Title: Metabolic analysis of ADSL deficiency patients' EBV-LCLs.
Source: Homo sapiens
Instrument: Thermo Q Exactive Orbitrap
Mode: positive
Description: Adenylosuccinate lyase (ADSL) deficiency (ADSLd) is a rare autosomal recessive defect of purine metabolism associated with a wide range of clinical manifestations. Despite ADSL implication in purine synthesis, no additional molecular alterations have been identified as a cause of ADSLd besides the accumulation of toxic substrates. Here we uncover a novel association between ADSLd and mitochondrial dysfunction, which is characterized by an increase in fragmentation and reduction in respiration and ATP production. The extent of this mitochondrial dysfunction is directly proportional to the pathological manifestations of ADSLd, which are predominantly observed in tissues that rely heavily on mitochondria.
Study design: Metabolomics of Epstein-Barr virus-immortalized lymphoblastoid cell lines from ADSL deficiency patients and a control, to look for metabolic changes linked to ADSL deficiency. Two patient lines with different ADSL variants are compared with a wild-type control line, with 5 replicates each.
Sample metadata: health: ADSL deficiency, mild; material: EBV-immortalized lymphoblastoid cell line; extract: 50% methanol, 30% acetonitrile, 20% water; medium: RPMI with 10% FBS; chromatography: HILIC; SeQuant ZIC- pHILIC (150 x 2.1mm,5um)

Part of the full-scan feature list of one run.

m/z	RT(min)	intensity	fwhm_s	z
185.117	16.74	8.6e4	103	-
156.102	16.76	1.4e5	331	-
190.050	16.76	1.3e5	97	-
162.984	16.76	1.3e5	294	-
129.139	16.76	8.2e4	222	-
212.128	16.78	1.4e5	29	-
215.023	16.78	1.3e5	137	-
223.096	16.78	1.1e5	276	-
140.070	16.80	1.1e5	22	-
167.081	16.84	1.1e5	5	-
104.082	16.84	1.0e5	14	-
360.047	16.89	1.3e5	274	-
226.068	16.93	1.5e5	124	-
212.064	16.93	9.5e4	85	-
98.984	16.99	4.2e5	11	-
125.038	16.99	1.2e5	184	-
221.138	17.01	8.1e4	118	-
167.082	17.10	1.0e5	32	-
180.044	17.12	7.8e5	302	-
114.055	17.12	1.4e5	387	-
139.050	17.12	1.2e5	48	-
98.984	17.16	3.8e5	11	-
156.138	17.18	1.5e5	404	-
212.086	17.18	1.5e5	11	-
228.084	17.18	1.2e5	121	-
335.158	17.23	9.1e4	81	-
266.897	17.25	1.1e5	118	-
220.118	17.25	1.0e5	107	-
172.133	17.25	9.4e4	285	-
169.097	17.25	8.7e4	152	-
140.021	17.27	1.3e5	253	-
621.318	17.27	1.0e5	19	-
98.984	17.29	3.9e5	14	-
212.106	17.29	1.7e5	74	-
250.051	17.35	5.7e5	111	1
218.110	17.35	1.4e5	164	-
318.264	17.40	1.0e5	264	-
269.111	17.40	8.0e4	64	-
709.647	17.46	8.6e4	11	-
709.790	17.48	1.0e5	32	-
